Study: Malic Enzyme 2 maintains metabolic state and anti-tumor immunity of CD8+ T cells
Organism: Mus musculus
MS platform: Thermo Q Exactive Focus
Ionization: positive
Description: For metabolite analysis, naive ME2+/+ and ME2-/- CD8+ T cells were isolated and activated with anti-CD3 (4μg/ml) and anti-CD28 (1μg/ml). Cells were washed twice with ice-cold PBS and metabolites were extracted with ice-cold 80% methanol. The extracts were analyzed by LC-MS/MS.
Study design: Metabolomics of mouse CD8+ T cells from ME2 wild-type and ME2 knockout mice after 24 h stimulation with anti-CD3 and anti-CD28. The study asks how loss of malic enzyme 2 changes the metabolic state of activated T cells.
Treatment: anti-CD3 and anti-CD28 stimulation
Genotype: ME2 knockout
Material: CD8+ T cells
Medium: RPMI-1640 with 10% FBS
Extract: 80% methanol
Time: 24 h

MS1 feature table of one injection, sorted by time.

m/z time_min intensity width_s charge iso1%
149.023 13.17 6.8e5 164 - -
375.322 13.17 2.1e5 59 1 21
175.017 13.19 2.2e5 12 - -
377.025 13.19 1.6e5 12 - -
146.081 13.19 1.5e5 14 - -
326.042 13.19 1.3e5 10 - -
289.049 13.19 1.2e5 14 - -
162.113 13.21 1.6e6 18 - -
125.071 13.21 1.2e5 88 - -
104.992 13.23 1.2e6 19 - -
565.054 13.23 2.3e5 23 - -
158.165 13.25 1.7e6 69 - -
155.129 13.25 1.7e6 34 - -
141.114 13.25 1.3e6 36 - -
76.076 13.25 4.8e5 13 - -
203.139 13.25 4.0e5 8 - -
559.037 13.25 1.9e5 33 - -
194.102 13.25 1.1e5 14 - -
352.055 13.27 1.9e6 32 - -
374.037 13.27 1.6e6 30 - -
310.087 13.27 8.8e5 32 - -
231.098 13.27 5.0e5 8 - -
543.072 13.27 2.6e5 31 - -
324.147 13.27 2.4e5 102 - -
681.122 13.27 2.4e5 21 - -
659.140 13.27 2.2e5 21 - -
179.048 13.29 3.9e5 25 - -
254.066 13.29 1.9e5 8 - -
233.059 13.29 1.9e5 32 - -
368.029 13.29 1.8e5 30 - -
375.040 13.29 1.7e5 28 - -
725.085 13.29 1.2e5 21 - -
346.047 13.32 2.8e5 28 - -
375.098 13.32 2.2e5 37 - -
353.059 13.32 2.0e5 30 - -
390.011 13.32 1.8e5 27 - -
551.039 13.32 1.6e5 25 - -
329.316 13.32 1.3e5 81 - -
345.084 13.32 1.3e5 24 - -
337.143 13.32 1.2e5 80 - -
153.991 13.32 1.1e5 6 - -
110.027 13.34 2.3e6 6 - -
92.016 13.34 2.3e5 9 - -
332.069 13.34 2.3e5 34 - -
529.057 13.34 2.1e5 28 - -
703.104 13.34 1.8e5 19 - -
189.001 13.34 1.4e5 6 - -
291.065 13.34 1.3e5 28 - -
134.045 13.36 2.3e6 24 - -
178.009 13.36 8.3e5 9 - -
523.039 13.36 2.1e5 25 - -
355.010 13.36 1.8e5 11 - -
245.150 13.36 1.3e5 8 - -
308.081 13.36 1.2e5 8 - -
185.056 13.38 2.2e5 6 - -
333.028 13.38 1.7e5 11 - -
156.133 13.38 1.6e5 29 - -
308.102 13.38 1.2e5 8 - -
347.044 13.40 2.8e5 29 - -
81.521 13.40 1.4e5 50 - -
127.098 13.42 5.9e5 27 - -
369.026 13.42 2.5e5 25 - -
247.140 13.42 1.6e5 8 - -
154.048 13.44 6.0e5 14 - -
170.021 13.44 2.2e5 20 - -
188.023 13.44 2.0e5 10 - -
176.029 13.44 1.9e5 14 - -
331.077 13.46 5.8e5 32 - -
230.034 13.46 3.2e5 15 - -
515.073 13.46 1.9e5 27 - -
479.076 13.46 1.6e5 14 - -
377.024 13.46 1.1e5 14 - -
90.055 13.48 2.3e6 11 - -
133.080 13.48 1.7e6 5 - -
180.978 13.48 8.9e5 4 - -
149.064 13.48 3.6e5 40 - -
215.066 13.48 2.8e5 6 - -
697.086 13.48 1.7e5 24 - -
355.042 13.48 1.3e5 13 - -
308.103 13.48 1.2e5 5 - -
130.050 13.50 2.2e6 20 - -
154.059 13.50 7.9e5 8 - -
170.033 13.50 6.3e5 8 - -
133.074 13.50 4.5e5 6 - -
136.048 13.50 3.5e5 8 - -
227.034 13.50 3.4e5 42 - -
263.146 13.50 2.9e5 8 - -
176.041 13.50 2.2e5 6 - -
134.081 13.50 2.1e5 7 - -
493.091 13.50 1.5e5 30 - -
114.055 13.50 1.2e5 19 - -
308.082 13.50 1.2e5 8 - -
158.165 13.52 1.9e6 16 - -
537.055 13.52 2.4e5 29 - -
338.163 13.52 2.1e5 127 - -
310.095 13.52 2.1e5 29 - -
719.068 13.52 1.8e5 25 - -
177.033 13.52 1.4e5 23 - -
132.102 13.55 1.7e6 8 - -
346.038 13.55 5.9e5 36 - -
261.108 13.55 3.0e5 6 - -
309.089 13.55 2.1e5 33 - -
107.090 13.55 2.0e5 14 - -
196.918 13.55 1.8e5 42 - -
501.058 13.55 1.7e5 20 - -
308.080 13.55 1.2e5 8 - -
120.066 13.57 1.6e6 13 - -
88.076 13.57 1.3e6 118 - -
213.018 13.57 2.7e5 30 - -
74.024 13.57 2.0e5 39 - -
226.110 13.57 1.9e5 16 - -
172.153 13.57 1.4e5 273 - -
545.021 13.57 1.2e5 10 - -
142.035 13.59 8.4e5 69 - -
178.993 13.59 1.6e5 32 - -
184.003 13.59 1.4e5 80 - -
252.069 13.59 1.2e5 5 - -
203.139 13.61 5.5e5 8 - -
164.029 13.61 1.9e5 18 - -
118.061 13.61 1.3e5 5 - -
184.094 13.63 1.0e6 6 - -
85.028 13.63 8.8e5 6 - -
74.060 13.63 6.1e5 24 - -
143.995 13.63 4.4e5 59 - -
154.005 13.63 4.0e5 47 - -
112.978 13.63 3.7e5 52 - -
199.991 13.63 3.2e5 34 - -
297.991 13.63 2.8e5 15 - -
244.094 13.63 2.6e5 5 - -
144.032 13.63 2.5e5 58 - -
139.018 13.63 2.4e5 61 - -
217.107 13.63 1.9e5 41 - -
319.045 13.63 1.4e5 11 - -
239.983 13.63 1.2e5 11 - -
611.185 13.63 1.2e5 17 - -
244.932 13.63 1.1e5 9 - -
165.051 13.65 1.7e6 65 - -
102.091 13.65 1.6e6 6 - -
180.978 13.65 1.3e6 23 - -
104.992 13.65 1.1e6 27 - -
187.945 13.65 3.3e5 53 - -
167.048 13.65 3.2e5 43 - -
218.034 13.65 3.2e5 28 - -
368.020 13.65 3.2e5 33 - -
143.036 13.65 1.9e5 48 - -
185.021 13.65 1.9e5 29 - -
363.009 13.65 1.6e5 25 - -
479.076 13.65 1.5e5 6 - -
256.965 13.65 1.3e5 8 - -
364.049 13.65 1.2e5 11 - -
255.981 13.65 1.2e5 14 - -
772.275 13.65 1.2e5 28 - -
134.045 13.67 2.3e6 6 - -
146.092 13.67 1.7e6 6 - -
124.024 13.67 7.7e5 70 - -
97.991 13.67 5.7e5 97 - -
162.085 13.67 2.7e5 5 - -
380.149 13.67 2.6e5 8 - -
253.995 13.67 1.7e5 19 - -
141.998 13.67 1.4e5 38 - -
100.076 13.69 2.2e5 20 - -
96.957 13.69 2.1e5 29 - -
193.971 13.69 1.3e5 13 - -
237.010 13.69 1.1e5 31 - -
146.165 13.71 1.3e6 42 1 12
118.086 13.71 1.3e6 59 - -
138.968 13.71 3.6e5 43 - -
144.102 13.71 3.0e5 6 - -
431.384 13.71 1.3e5 15 - -
158.165 13.74 2.4e6 32 - -
142.035 13.74 9.5e5 20 - -
97.076 13.74 2.3e5 142 - -
75.055 13.74 2.1e5 14 - -
72.081 13.76 1.4e6 143 - -
116.986 13.76 5.8e5 61 - -
177.007 13.76 3.5e5 57 - -
297.022 13.76 3.0e5 20 - -
199.039 13.76 2.9e5 76 - -
172.144 13.76 2.3e5 58 - -
166.053 13.76 2.2e5 12 - -
269.006 13.76 2.1e5 9 - -
159.016 13.76 2.0e5 43 - -
188.035 13.76 2.0e5 12 - -
129.139 13.76 1.7e5 39 - -
359.026 13.76 1.5e5 12 - -
288.087 13.76 1.5e5 19 - -
163.133 13.76 1.4e5 18 - -
117.066 13.76 1.4e5 7 - -
235.982 13.76 1.4e5 12 - -
75.092 13.76 1.3e5 10 - -
277.992 13.76 1.1e5 10 - -
239.001 13.78 1.3e6 9 - -
281.048 13.78 1.2e6 13 - -
129.066 13.78 8.2e5 8 - -
359.125 13.78 5.3e5 49 - -
194.102 13.78 5.2e5 9 - -
263.038 13.78 4.4e5 9 - -
161.024 13.78 4.1e5 8 - -
250.993 13.78 3.5e5 8 - -
247.024 13.78 3.4e5 9 - -
